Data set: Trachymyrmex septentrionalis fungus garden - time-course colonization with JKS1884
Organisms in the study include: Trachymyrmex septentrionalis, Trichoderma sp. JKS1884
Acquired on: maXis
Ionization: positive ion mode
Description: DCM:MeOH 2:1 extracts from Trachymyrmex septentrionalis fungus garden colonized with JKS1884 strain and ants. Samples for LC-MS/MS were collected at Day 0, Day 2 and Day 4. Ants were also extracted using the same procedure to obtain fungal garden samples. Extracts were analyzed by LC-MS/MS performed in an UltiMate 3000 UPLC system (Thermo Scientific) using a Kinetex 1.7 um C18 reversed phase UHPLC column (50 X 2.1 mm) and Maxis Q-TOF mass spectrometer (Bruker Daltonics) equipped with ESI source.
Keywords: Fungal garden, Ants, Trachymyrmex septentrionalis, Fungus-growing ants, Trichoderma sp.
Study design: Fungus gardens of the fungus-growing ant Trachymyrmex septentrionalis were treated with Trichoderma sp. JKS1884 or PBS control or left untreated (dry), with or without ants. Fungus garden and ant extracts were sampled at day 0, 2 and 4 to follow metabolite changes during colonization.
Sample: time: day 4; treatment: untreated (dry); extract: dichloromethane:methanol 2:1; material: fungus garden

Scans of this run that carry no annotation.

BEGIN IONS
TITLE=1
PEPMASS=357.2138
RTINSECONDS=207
99.0481 6
102.0968 9
109.1101 7
123.1201 30
126.0550 7
145.0519 7
159.0678 24
159.1176 6
176.0955 11
179.0745 6
187.1446 12
202.1095 47
204.1101 6
211.1490 6
216.1225 100
217.1308 7
227.1398 6
227.1810 5
242.1409 5
250.1524 10
324.2176 8
355.1290 6
END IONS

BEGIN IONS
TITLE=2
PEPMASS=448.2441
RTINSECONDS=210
116.0804 7
121.0666 6
126.0835 7
132.0887 6
134.0151 6
157.1047 7
158.1205 100
159.1240 23
171.0764 6
192.1017 9
195.1449 6
201.1203 6
203.1432 7
263.1398 85
264.1426 13
276.1502 6
277.1805 20
298.1635 6
312.1321 7
357.1256 6
361.1985 6
402.1202 10
END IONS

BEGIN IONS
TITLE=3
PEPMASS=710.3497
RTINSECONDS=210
178.0479 3
200.1376 2
213.1253 29
216.1215 8
220.0978 42
221.0999 8
248.0915 79
249.0933 12
284.1325 3
298.2075 3
326.2032 3
357.1556 9
385.1516 100
386.1577 17
387.1552 3
470.2462 5
471.2423 3
498.2323 24
499.2370 13
500.2495 3
622.0255 3
710.3475 6
END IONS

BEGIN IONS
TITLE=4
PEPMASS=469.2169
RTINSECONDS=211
115.0457 12
117.0637 7
120.0866 13
132.0862 27
133.0533 100
147.1093 4
161.0504 4
178.0887 13
181.0952 4
183.1542 6
213.1259 5
218.0480 5
245.1653 6
250.1088 5
255.1744 4
264.1248 9
291.1687 12
292.1176 24
293.1174 4
310.1286 65
311.1290 18
378.1758 4
END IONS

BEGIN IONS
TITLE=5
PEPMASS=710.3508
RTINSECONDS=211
191.1065 4
195.1101 4
213.1259 51
214.1250 7
216.1229 5
220.0967 59
221.1036 8
248.0938 69
249.0974 7
285.1810 4
288.0759 4
298.2091 5
326.2113 4
343.1247 4
357.1588 6
358.1566 6
385.1501 100
386.1554 22
470.2391 12
498.2369 30
499.2468 13
710.3420 7
END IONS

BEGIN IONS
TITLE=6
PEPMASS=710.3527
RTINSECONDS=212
110.0740 6
131.0821 3
178.0901 3
213.1246 17
216.1239 9
220.0983 35
221.1025 13
248.0932 100
249.1014 11
285.1771 4
286.1943 3
298.2013 7
357.1519 8
385.1491 88
386.1517 13
387.1532 9
399.1631 3
470.2328 7
498.2326 25
499.2360 13
622.0258 4
675.3107 3
END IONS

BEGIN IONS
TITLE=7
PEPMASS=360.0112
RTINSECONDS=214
120.0782 7
145.0992 7
163.1134 7
179.1055 7
192.1371 7
201.1099 9
203.0758 13
216.1232 9
217.0871 14
218.1384 17
223.1451 9
224.1195 15
251.1452 38
258.0278 11
258.1707 17
268.1064 9
270.1489 7
297.1479 100
298.1565 9
302.0994 7
343.1502 17
358.2636 7
END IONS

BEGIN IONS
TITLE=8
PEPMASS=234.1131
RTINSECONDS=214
119.0914 5
123.0494 18
128.0838 6
130.0548 5
137.0619 12
139.0791 8
143.0947 7
149.0301 13
150.0373 8
151.0402 11
161.1358 5
166.0578 10
175.0423 11
175.1479 5
177.0464 10
178.0536 100
179.0567 8
184.0869 6
192.0686 56
193.0676 11
211.0665 6
234.1158 7
END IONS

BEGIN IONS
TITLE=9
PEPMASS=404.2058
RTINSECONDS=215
104.0759 4
112.1044 3
116.0759 11
166.0494 6
213.1258 22
214.1323 6
220.0971 100
221.1039 14
222.1098 3
237.1753 3
248.0503 5
248.0920 56
249.0951 10
268.0912 4
320.2060 3
331.1761 6
354.0859 3
357.1522 4
385.1481 49
386.1518 8
402.1597 4
404.2073 3
END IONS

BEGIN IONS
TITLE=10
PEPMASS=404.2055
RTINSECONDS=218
95.0929 35
96.0949 24
119.0903 19
120.0930 17
137.0989 100
138.1029 36
155.1075 73
156.1137 15
165.0952 24
166.0960 21
183.1049 34
184.1064 23
201.1150 20
213.1198 19
213.1602 25
220.0953 77
221.0989 19
248.0914 51
275.0800 17
357.1535 15
385.1462 32
386.1546 20
END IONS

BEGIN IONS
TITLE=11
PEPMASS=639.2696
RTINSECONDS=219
213.1249 1
239.0582 7
257.0692 28
258.0744 3
275.0804 100
276.0818 13
277.0835 3
293.0899 2
298.0914 1
421.1510 1
439.1632 67
440.1654 12
441.1655 2
442.1723 1
END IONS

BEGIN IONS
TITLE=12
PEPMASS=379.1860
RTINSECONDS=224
107.0903 11
113.0681 6
163.1152 7
165.0121 8
173.0985 7
173.1376 6
178.0521 56
192.0684 23
197.1292 8
203.1046 8
218.0800 12
222.0405 15
223.0917 6
227.1431 8
233.1125 7
234.1111 100
235.1172 25
236.0986 10
253.1638 9
273.0985 7
289.1404 6
345.1715 9
END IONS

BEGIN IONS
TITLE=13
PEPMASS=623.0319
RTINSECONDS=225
125.9947 5
287.9489 5
289.9435 7
290.9264 4
291.9394 5
329.9577 5
331.9537 12
333.9501 5
351.9587 10
353.9549 6
393.9691 27
413.9754 16
415.9722 15
455.9865 20
457.9834 9
475.9937 26
477.9891 43
478.9902 5
540.0054 100
541.0082 14
558.0171 36
623.0319 97
END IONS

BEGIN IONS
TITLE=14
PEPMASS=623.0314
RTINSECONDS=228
269.9368 5
287.9467 5
289.9445 6
290.9263 4
291.9385 4
331.9534 13
333.9486 4
351.9602 9
353.9566 5
393.9693 23
395.9677 5
413.9756 14
415.9718 13
455.9875 20
457.9795 7
475.9941 23
477.9889 41
540.0059 100
541.0082 12
558.0168 34
559.0190 5
623.0323 100
END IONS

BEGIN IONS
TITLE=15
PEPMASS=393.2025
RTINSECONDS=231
140.1473 7
145.1085 4
149.0277 6
154.0590 3
159.0929 3
166.0528 29
167.1094 3
178.0506 47
181.0136 3
191.1091 3
199.0732 4
217.1613 4
225.9650 3
232.1004 4
234.1135 100
235.1224 10
255.1962 3
269.1892 4
319.1959 3
329.1438 3
373.9787 3
391.2025 29
END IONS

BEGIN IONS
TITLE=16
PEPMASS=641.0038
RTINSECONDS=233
101.0808 10
123.0478 11
156.0771 12
167.0849 9
180.1056 10
301.1302 12
310.1358 13
320.9947 13
332.1109 10
357.1126 10
389.2081 9
395.1923 10
411.3390 10
472.2175 9
481.1825 9
517.9962 13
540.0349 9
562.0200 15
584.9445 10
602.0179 100
603.0234 30
639.3433 11
END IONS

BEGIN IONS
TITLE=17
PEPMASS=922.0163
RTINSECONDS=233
245.0575 4
279.1440 4
299.1394 5
299.9871 5
308.1253 5
325.1843 5
359.2003 4
404.2029 7
440.8667 4
447.8986 5
473.1133 4
516.2062 5
591.8983 5
602.2584 5
622.0358 10
644.0181 5
646.6448 5
694.3127 5
709.1985 4
709.3253 5
755.6379 10
922.0142 100
END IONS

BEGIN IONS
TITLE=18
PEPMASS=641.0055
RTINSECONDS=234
116.0628 8
116.0792 12
123.0456 10
184.0707 11
207.0990 9
215.1109 10
233.0780 9
293.1727 16
309.1626 11
339.1074 9
342.2009 8
353.1239 8
383.0903 9
394.1463 8
435.9899 13
455.9536 8
518.0161 8
538.0154 15
558.0041 10
601.9495 13
602.0190 100
603.0278 19
END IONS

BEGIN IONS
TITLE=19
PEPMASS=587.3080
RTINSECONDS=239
100.1172 1
116.0744 17
178.0542 5
185.1694 3
192.0699 2
208.0957 1
213.1245 100
214.1301 12
232.0995 4
234.1137 72
235.1195 10
262.1064 31
263.1093 5
263.1365 7
264.1413 2
331.9640 1
376.1929 2
421.1571 2
475.9954 2
549.4149 1
558.0175 2
559.0301 2
END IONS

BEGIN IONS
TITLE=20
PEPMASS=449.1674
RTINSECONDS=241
129.0347 6
136.0651 25
137.0685 11
146.1217 7
151.0823 10
151.1128 7
159.0636 8
164.0741 7
173.1200 7
197.1035 8
202.1083 8
211.1417 9
215.0841 7
244.0905 7
270.0839 6
284.9102 7
290.0781 14
329.1216 7
336.0840 100
337.0836 16
447.2283 7
449.1715 12
END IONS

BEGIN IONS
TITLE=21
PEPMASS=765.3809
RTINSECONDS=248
95.0947 5
130.0516 5
147.0783 24
227.1049 10
244.1301 100
245.1352 19
266.0831 5
268.1013 45
269.1024 7
296.0932 91
297.0923 18
310.1673 5
359.1653 6
379.1638 11
381.1795 6
409.1797 24
410.1718 6
422.1715 5
490.6712 5
500.2492 7
522.2564 8
707.2877 5
END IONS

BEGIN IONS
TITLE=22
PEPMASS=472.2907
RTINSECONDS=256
99.0531 5
102.0979 6
115.0414 9
123.1204 23
145.0535 21
159.0715 15
162.0774 15
176.0873 8
195.0635 7
199.1551 6
202.1103 23
216.1256 100
217.1266 7
258.1676 46
259.1775 8
284.1869 6
302.2050 10
324.2175 27
331.1973 10
371.2125 37
372.2345 6
381.0502 5
END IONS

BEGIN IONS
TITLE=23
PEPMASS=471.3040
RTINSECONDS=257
115.0405 17
123.1209 35
144.0517 10
145.0493 16
159.0646 11
162.0785 26
184.1711 22
202.1095 70
203.1065 13
216.1264 29
217.1265 11
258.1735 8
284.1898 15
302.1935 18
324.2164 61
325.2180 15
331.1870 33
347.1471 12
349.1765 8
371.2185 100
372.2245 19
471.2984 50
END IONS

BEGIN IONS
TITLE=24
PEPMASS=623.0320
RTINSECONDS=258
287.9483 4
289.9439 7
290.9280 4
291.9381 4
331.9543 11
333.9488 4
351.9590 10
353.9567 5
373.9639 6
393.9702 20
395.9676 4
413.9765 17
415.9720 15
455.9860 21
457.9816 7
475.9935 25
477.9881 42
478.9875 4
540.0052 100
541.0072 12
558.0169 35
623.0325 98
END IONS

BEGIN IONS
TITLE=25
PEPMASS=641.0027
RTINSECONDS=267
109.0711 12
125.0823 8
140.0709 7
186.9608 9
202.1078 8
266.9537 8
292.1966 7
313.9651 8
314.0315 9
319.1938 8
362.2447 8
367.0170 9
369.1978 8
371.0361 7
388.2003 9
388.2395 7
490.7688 8
518.0078 14
582.0153 9
602.0206 100
603.0208 8
641.0031 27
END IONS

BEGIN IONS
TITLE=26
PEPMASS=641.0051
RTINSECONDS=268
169.0938 10
185.0918 9
204.0957 9
268.0994 27
296.0918 30
297.0937 18
304.1499 10
359.2362 13
409.1788 10
410.1863 16
487.5797 10
518.0046 11
548.1143 9
549.3490 9
553.2044 9
582.0098 22
582.0488 9
594.3377 10
599.9547 9
602.0251 100
603.0202 20
640.9999 15
END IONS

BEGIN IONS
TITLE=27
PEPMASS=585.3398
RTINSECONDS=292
123.1192 24
144.0519 6
145.0133 7
159.0695 16
202.1086 96
203.1055 6
216.1226 100
217.1289 13
227.1520 6
259.9871 6
324.2166 32
325.2260 8
331.1799 12
350.2246 8
367.2430 7
371.2163 90
372.2250 14
387.2017 6
398.2227 5
491.0740 6
558.0167 21
585.3350 39
END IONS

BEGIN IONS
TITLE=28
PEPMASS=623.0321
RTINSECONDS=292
269.9362 5
287.9467 5
289.9426 6
290.9264 4
331.9520 12
351.9591 9
353.9540 5
373.9639 5
393.9699 24
395.9662 4
413.9763 13
415.9708 13
455.9868 19
457.9821 6
475.9931 21
477.9877 40
478.9900 5
540.0051 100
541.0069 11
558.0155 34
559.0189 4
623.0314 99
END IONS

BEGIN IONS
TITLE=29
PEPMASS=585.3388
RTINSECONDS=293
99.0518 6
100.0520 3
102.0989 3
115.0414 2
123.1217 15
159.0681 21
161.0655 2
174.0618 2
202.1069 5
216.1233 100
217.1270 19
242.1394 8
261.1115 2
298.2014 2
324.2135 7
331.1960 3
371.2145 20
372.2209 3
413.9787 2
531.0294 2
558.0001 5
559.0138 3
END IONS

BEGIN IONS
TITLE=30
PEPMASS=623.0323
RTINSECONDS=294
287.9489 5
289.9434 7
290.9272 5
329.9583 5
331.9537 12
351.9596 9
352.9436 4
353.9551 5
393.9700 23
395.9673 5
413.9756 18
415.9720 16
455.9870 20
457.9820 7
475.9937 25
477.9880 42
478.9867 5
540.0054 100
541.0085 13
558.0161 34
559.0186 5
623.0334 98
END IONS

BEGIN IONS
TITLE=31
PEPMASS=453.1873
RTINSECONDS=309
140.0656 7
175.1144 5
184.0806 7
211.1454 7
225.9899 5
227.0836 5
244.8551 5
244.9793 5
250.9430 5
259.0882 8
279.0130 6
319.1111 9
331.2073 6
335.1903 6
349.1368 6
349.1672 7
367.1717 15
369.0005 6
381.1352 5
385.1800 8
453.1868 100
END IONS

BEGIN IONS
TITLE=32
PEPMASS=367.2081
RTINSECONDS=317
96.0982 4
110.0712 4
126.1286 5
150.0948 6
170.1201 4
189.0890 4
193.1657 4
205.1252 8
206.1293 5
207.1019 100
208.1037 13
221.0648 5
221.1125 13
224.1229 12
242.1446 12
261.1008 4
275.1649 5
279.1266 10
317.1936 7
327.0576 5
333.2081 9
334.2083 6
END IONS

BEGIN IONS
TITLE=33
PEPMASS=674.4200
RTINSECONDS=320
142.0222 5
186.0712 7
187.0746 1
201.0954 17
202.1012 4
203.0957 2
245.0833 100
246.0874 19
247.0853 3
END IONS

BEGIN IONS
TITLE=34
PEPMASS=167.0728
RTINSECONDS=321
95.0551 32
96.0605 2
111.0489 7
120.0863 1
121.0000 2
121.0329 100
122.0346 10
128.0699 1
139.0424 6
140.0512 1
147.0050 1
148.9600 1
149.0647 10
150.0652 3
151.0659 2
152.0682 1
154.0742 1
167.0732 1
END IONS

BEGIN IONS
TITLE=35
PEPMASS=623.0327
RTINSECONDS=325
269.9387 4
289.9436 7
290.9284 4
291.9395 4
331.9541 11
333.9506 4
351.9595 7
353.9537 4
393.9711 19
413.9775 13
415.9716 13
455.9882 21
457.9814 6
475.9941 19
477.9893 36
478.9883 4
540.0066 99
541.0084 11
558.0167 34
623.0325 100
END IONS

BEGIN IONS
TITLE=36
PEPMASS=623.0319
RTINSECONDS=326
269.9376 6
289.9422 8
290.9278 5
329.9588 6
331.9539 14
351.9597 8
353.9555 6
373.9635 5
393.9687 23
395.9677 5
413.9765 16
415.9725 17
455.9861 22
457.9829 8
475.9915 24
477.9889 43
478.9881 5
540.0064 100
541.0089 12
558.0184 36
559.0217 4
623.0334 97
END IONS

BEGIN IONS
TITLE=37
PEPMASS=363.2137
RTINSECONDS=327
131.9580 4
145.0526 4
156.9982 4
159.0948 4
167.0737 4
173.9982 3
179.9917 5
191.0629 4
207.1025 3
217.0262 3
226.1356 4
249.1115 11
259.0061 3
259.9992 4
302.1854 4
321.1151 4
329.1438 4
331.1872 11
335.2319 4
337.2164 6
341.2236 4
363.2146 100
END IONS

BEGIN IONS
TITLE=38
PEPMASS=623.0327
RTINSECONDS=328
269.9368 4
287.9475 4
289.9418 5
290.9297 4
329.9567 4
331.9532 9
351.9594 6
353.9552 4
393.9692 17
395.9647 4
413.9767 11
415.9715 13
455.9868 20
457.9834 6
475.9926 20
477.9877 34
478.9880 5
540.0053 94
541.0106 11
558.0168 29
623.0317 100
END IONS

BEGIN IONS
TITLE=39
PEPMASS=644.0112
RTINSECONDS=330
158.9689 5
286.9909 48
287.9853 13
289.0013 9
305.0047 10
329.1613 6
331.1879 51
332.1900 19
333.1964 24
335.2176 100
336.2147 8
337.2327 10
352.1609 6
365.1707 10
385.2448 6
396.3694 7
397.1908 6
602.0200 17
603.0204 8
641.2764 17
642.2645 15
644.0110 25
END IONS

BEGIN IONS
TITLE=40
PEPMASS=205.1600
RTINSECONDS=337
95.0925 2
103.0564 3
106.9943 2
107.0537 100
107.0906 2
108.0562 13
117.0786 4
121.0707 14
122.0800 2
123.0808 3
132.9678 2
135.0838 18
136.0844 3
149.1063 2
157.0761 3
159.1178 2
163.1159 5
164.1222 2
172.0858 2
178.0960 2
196.0733 2
203.0518 2
END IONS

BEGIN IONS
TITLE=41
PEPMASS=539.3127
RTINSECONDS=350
104.1114 33
105.1149 2
125.0978 1
137.0709 1
146.9849 13
164.9923 1
184.0760 4
337.2256 1
337.2722 14
338.2776 2
355.1945 2
439.2184 4
443.2004 1
454.2714 1
473.2059 1
483.1878 3
483.2491 100
484.2555 7
502.2558 1
502.3242 4
536.6089 3
537.6238 2
END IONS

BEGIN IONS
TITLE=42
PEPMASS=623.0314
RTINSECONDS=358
287.9482 5
289.9423 6
290.9284 5
291.9384 4
331.9531 11
351.9597 7
353.9539 3
373.9625 4
393.9700 19
395.9664 4
413.9757 14
415.9718 12
455.9865 16
457.9828 4
475.9932 21
477.9890 33
540.0057 87
541.0079 13
558.0151 28
623.0331 100
END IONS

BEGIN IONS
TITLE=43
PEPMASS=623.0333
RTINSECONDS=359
287.9464 4
289.9418 6
290.9276 4
291.9379 4
329.9579 4
331.9521 12
351.9593 7
393.9689 23
413.9752 14
415.9707 12
455.9859 18
457.9800 5
475.9920 19
477.9889 38
478.9835 5
540.0049 89
541.0087 12
558.0142 32
559.0162 4
623.0314 100
END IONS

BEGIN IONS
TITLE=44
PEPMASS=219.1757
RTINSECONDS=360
107.0539 100
108.0553 6
121.0696 12
122.0674 3
132.0661 2
135.0829 15
136.0873 3
147.0871 3
157.0433 2
161.0982 3
163.1161 4
182.9144 3
217.1482 2
END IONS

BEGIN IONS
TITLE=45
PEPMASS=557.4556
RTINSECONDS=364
95.0921 10
105.0750 11
109.1062 11
119.0900 10
145.1047 12
147.1189 7
149.1351 8
161.1346 14
173.1344 8
175.1514 13
187.1490 7
189.1645 9
277.2138 7
291.2318 8
303.2319 11
317.2486 8
375.3256 7
387.3275 9
401.3403 7
445.3327 8
539.4439 8
557.4548 100
END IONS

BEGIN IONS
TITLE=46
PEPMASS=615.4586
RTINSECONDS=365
189.0962 1
189.1342 1
199.1573 1
210.1486 1
235.0461 1
257.0783 1
262.1343 1
296.1922 2
301.2110 12
302.2122 2
313.1886 1
317.1896 1
319.2224 100
320.2267 16
321.2320 4
327.1227 1
335.1905 2
337.2153 1
341.2063 1
384.6720 1
437.9579 1
452.1771 1
END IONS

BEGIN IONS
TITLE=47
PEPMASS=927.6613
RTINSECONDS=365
101.0671 11
120.0820 12
136.0760 12
185.1308 8
186.0866 10
239.1191 11
242.1486 18
245.1270 15
257.1249 12
276.1306 11
307.1445 8
313.1806 15
335.1857 70
341.2065 11
342.1980 9
353.1989 100
354.2098 18
356.1914 10
376.2144 9
487.2355 10
613.4180 10
631.4218 13
END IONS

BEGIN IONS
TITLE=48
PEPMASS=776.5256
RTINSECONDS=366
161.0261 4
174.9763 4
184.0730 24
192.9520 5
199.0278 4
235.0611 3
279.1778 3
319.2226 4
340.2768 5
341.2049 5
354.3824 3
367.0422 4
375.1236 4
461.1986 4
479.2226 13
537.0630 5
558.3757 3
644.0073 4
695.3074 4
753.0327 5
776.5299 100
END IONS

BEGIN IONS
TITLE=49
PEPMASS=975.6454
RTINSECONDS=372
183.1510 14
229.0763 27
240.0977 12
241.0789 13
247.0870 68
257.1221 30
259.0839 70
260.0926 12
317.2065 17
333.1692 27
339.1897 19
340.1997 14
351.1456 12
351.1818 100
352.1813 23
367.1725 16
369.1971 55
370.2089 15
371.2101 13
395.1641 15
482.2928 13
527.2548 20
END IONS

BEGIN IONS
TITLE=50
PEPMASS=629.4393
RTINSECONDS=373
117.0722 4
118.1329 4
131.9751 3
135.0795 5
153.1073 5
207.0995 8
221.0541 3
229.1478 3
235.1843 4
247.1296 6
317.2083 100
318.2091 24
332.1903 4
333.1704 5
335.2169 11
336.2188 4
337.2646 3
339.1929 6
351.1815 15
369.1919 21
398.9954 3
545.1589 4
END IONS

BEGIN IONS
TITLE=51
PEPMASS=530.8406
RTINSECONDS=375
118.1259 27
119.1289 5
129.1093 5
184.1714 33
185.1332 4
185.1728 7
212.1665 89
213.1685 14
231.2085 12
242.1517 4
269.1854 100
270.1902 18
271.1840 5
299.1745 5
340.2579 17
341.2700 5
368.2523 32
369.2532 9
453.3061 8
463.2669 6
464.2743 5
469.2757 6
END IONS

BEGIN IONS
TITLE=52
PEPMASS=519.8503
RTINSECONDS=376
104.1129 12
118.1272 17
129.1062 15
184.0732 19
184.1709 18
200.1047 18
212.1660 100
213.1680 17
214.1204 14
269.1846 99
270.1953 19
271.1417 25
271.1760 11
299.1707 35
328.2047 11
340.2583 31
356.1949 28
368.2523 35
370.2068 12
427.2688 12
441.2848 16
453.3078 20
END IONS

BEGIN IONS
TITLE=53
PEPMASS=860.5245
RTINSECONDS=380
184.0755 41
211.1400 11
256.1285 20
296.1958 25
355.2004 45
381.2479 48
382.2498 17
440.2484 100
441.2487 22
442.2646 13
509.3112 14
581.3625 12
612.4065 51
613.4205 16
626.4244 47
627.4308 16
653.3547 21
667.3828 38
668.3779 19
738.4387 13
809.4453 11
823.4692 14
END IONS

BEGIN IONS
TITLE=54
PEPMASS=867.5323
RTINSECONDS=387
256.1279 23
296.1960 23
355.1966 82
356.2012 13
381.2493 22
382.2556 19
440.2519 100
441.2549 19
442.2589 28
454.2629 23
509.3124 22
568.3165 19
612.4077 22
626.4222 70
627.4292 23
666.4180 16
667.3784 53
668.3826 23
669.3898 12
681.3888 13
738.4158 16
823.4710 16
END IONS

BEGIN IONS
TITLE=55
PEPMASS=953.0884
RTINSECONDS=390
282.1791 5
341.2047 100
342.2075 28
343.2065 4
355.1942 7
359.2106 5
374.2379 4
440.2491 15
441.2472 3
568.3019 5
637.4396 4
653.3613 12
654.3840 5
659.4285 5
738.4160 14
739.4147 7
768.4968 42
769.5006 22
770.5019 6
777.4509 4
851.4999 6
852.5029 4
END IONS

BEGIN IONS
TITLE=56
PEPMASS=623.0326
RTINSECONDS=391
269.9396 4
289.9438 5
290.9268 4
329.9562 4
331.9525 12
351.9584 7
353.9537 5
373.9640 4
393.9690 22
395.9669 4
413.9768 14
415.9738 14
455.9865 19
457.9796 5
475.9933 26
477.9868 40
478.9883 6
540.0052 93
541.0065 10
558.0150 33
623.0305 100
END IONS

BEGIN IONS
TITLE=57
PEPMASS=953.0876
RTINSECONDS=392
270.1436 3
282.1803 7
355.1970 18
356.2016 3
374.2387 5
395.2634 6
440.2481 28
441.2534 8
523.3190 5
568.3103 4
651.3809 4
653.3615 22
654.3658 8
738.4161 32
739.4169 15
740.4195 3
768.4995 100
769.5008 39
770.5023 9
851.4988 10
852.5013 5
938.5276 4
END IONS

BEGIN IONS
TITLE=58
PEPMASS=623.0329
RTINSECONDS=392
269.9375 4
287.9493 4
289.9427 6
290.9275 4
291.9393 4
331.9547 8
351.9587 8
353.9562 4
393.9706 21
413.9758 14
415.9714 12
455.9869 19
457.9815 6
475.9928 21
477.9897 38
478.9886 5
540.0045 100
541.0081 12
558.0172 33
623.0320 100
END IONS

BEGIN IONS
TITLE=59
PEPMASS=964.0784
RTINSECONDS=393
270.1469 11
299.1700 4
355.1970 36
356.2022 9
397.2166 4
440.2499 40
441.2472 12
568.3176 9
653.3604 33
654.3690 14
673.3690 5
738.4175 38
739.4273 13
740.4106 4
768.5021 24
769.5010 19
790.4810 100
791.4824 45
792.4893 19
851.5051 15
852.5002 9
938.5272 5
END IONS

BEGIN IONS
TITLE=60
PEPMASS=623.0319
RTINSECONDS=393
269.9380 5
287.9470 6
289.9424 8
290.9284 5
329.9571 6
331.9540 12
333.9499 5
351.9595 10
353.9510 5
373.9607 5
393.9707 24
413.9748 17
415.9709 15
455.9862 20
457.9815 7
475.9926 24
477.9877 40
478.9899 5
540.0052 100
541.0063 12
558.0165 35
623.0323 96
END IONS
